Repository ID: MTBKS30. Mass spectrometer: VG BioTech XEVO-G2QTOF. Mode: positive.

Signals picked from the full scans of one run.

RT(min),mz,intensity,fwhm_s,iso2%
5.38,590.280,1.9e2,3,-
5.38,719.318,1.6e3,3,-
5.38,173.094,1.9e2,3,-
5.38,301.175,1.4e2,4,-
5.38,171.078,5.6e1,3,-
5.44,151.070,3.7e1,9,-
5.52,123.079,4.5e2,4,-
5.52,125.096,2.8e2,4,-
5.52,107.088,7.6e1,8,-
5.57,169.086,9.8e2,2,-
5.75,123.077,2.1e2,6,-
5.80,433.241,2.1e2,9,-
5.80,381.131,2.1e2,10,-
5.80,265.163,1.5e2,6,-
5.81,570.235,6.5e1,7,-
5.81,107.085,5.2e1,11,-
5.81,469.255,4.7e1,3,-
5.81,221.132,4.6e1,5,-
5.81,249.125,3.7e1,7,-
5.82,169.086,2.5e3,11,-
5.82,567.228,2.3e3,8,11
5.82,123.081,3.2e2,14,-
5.82,549.200,1.4e2,7,-
5.82,265.154,1.2e2,4,-
5.86,283.168,1.3e2,5,-
5.86,135.083,4.8e1,8,-
5.87,125.095,2.5e2,13,-
5.87,549.219,1.2e2,9,-
5.87,151.073,6.8e1,6,-
5.90,415.227,1.3e2,8,-
5.90,171.080,6.6e1,3,-
5.90,434.245,3.9e1,8,-
5.91,170.083,1.4e2,3,-
5.91,95.084,8.9e1,10,-
5.92,568.241,3.1e2,3,-
5.92,125.061,6.1e1,5,-
6.02,125.092,2.4e1,3,-
6.23,123.080,3.0e2,5,-
6.25,169.086,1.7e2,6,-
6.52,171.103,8.1e1,3,-
6.91,469.259,5.1e3,4,-
6.91,283.170,3.2e3,4,-
6.91,433.237,2.3e3,4,-
6.91,301.180,9.5e2,5,-
6.91,397.222,1.2e2,4,-
6.92,169.086,2.7e3,6,-
6.92,453.255,8.4e1,5,-
6.93,416.228,9.9e1,2,-
7.24,433.236,2.5e2,3,-
7.26,437.270,1.3e2,2,-
7.26,415.221,6.5e1,5,-
7.58,479.261,8.8e1,1,-
9.14,184.074,6.4e2,4,-
10.99,124.113,2.3e2,4,-
11.00,226.178,1.1e2,4,-
11.10,621.272,9.3e3,2,-
11.10,561.252,1.5e3,4,-
11.11,533.261,4.5e2,2,-
11.11,447.222,1.6e2,4,-
11.11,594.283,8.1e1,2,-
11.18,533.252,9.4e2,4,-
11.18,534.260,6.6e2,3,-
11.18,593.277,1.0e4,4,9
11.18,592.265,3.1e2,4,-
11.18,461.241,1.9e2,3,-
11.18,505.229,1.0e2,3,-
11.28,125.117,9.1e1,6,-
11.30,225.160,1.0e2,5,-
11.30,226.180,7.6e1,6,-
11.32,93.069,9.6e1,6,-
11.35,124.110,2.9e2,8,-
11.37,224.165,8.0e2,9,-
11.40,607.292,2.2e4,3,11
11.40,547.269,3.5e3,5,-
11.40,578.248,4.2e1,3,-
11.41,606.295,4.6e2,4,-
11.41,462.238,1.5e2,3,-
11.47,505.255,5.8e1,7,-
11.64,224.166,3.2e2,9,-
11.75,124.110,2.0e2,11,-
11.76,224.163,4.0e2,12,-
12.03,224.164,3.7e2,8,-
12.05,226.180,7.0e1,6,-
12.07,93.070,8.6e1,12,-
12.09,124.111,2.1e2,10,-
12.16,224.165,3.7e2,7,-
12.23,225.166,7.7e1,15,-
12.41,224.164,3.8e2,11,-
12.50,226.188,9.3e1,7,-
12.57,124.111,2.9e2,14,-
12.58,224.161,4.5e2,9,-
12.60,124.116,6.7e1,6,-
12.60,224.168,4.3e2,6,-
12.61,93.069,1.2e2,3,-
12.67,226.179,9.5e1,5,-
12.74,124.111,2.4e2,7,-
13.18,97.968,4.4e1,9,-
13.55,97.969,5.4e1,3,-
13.71,97.967,4.3e1,6,-
13.88,97.970,6.3e1,8,-
14.85,97.969,3.6e1,8,-
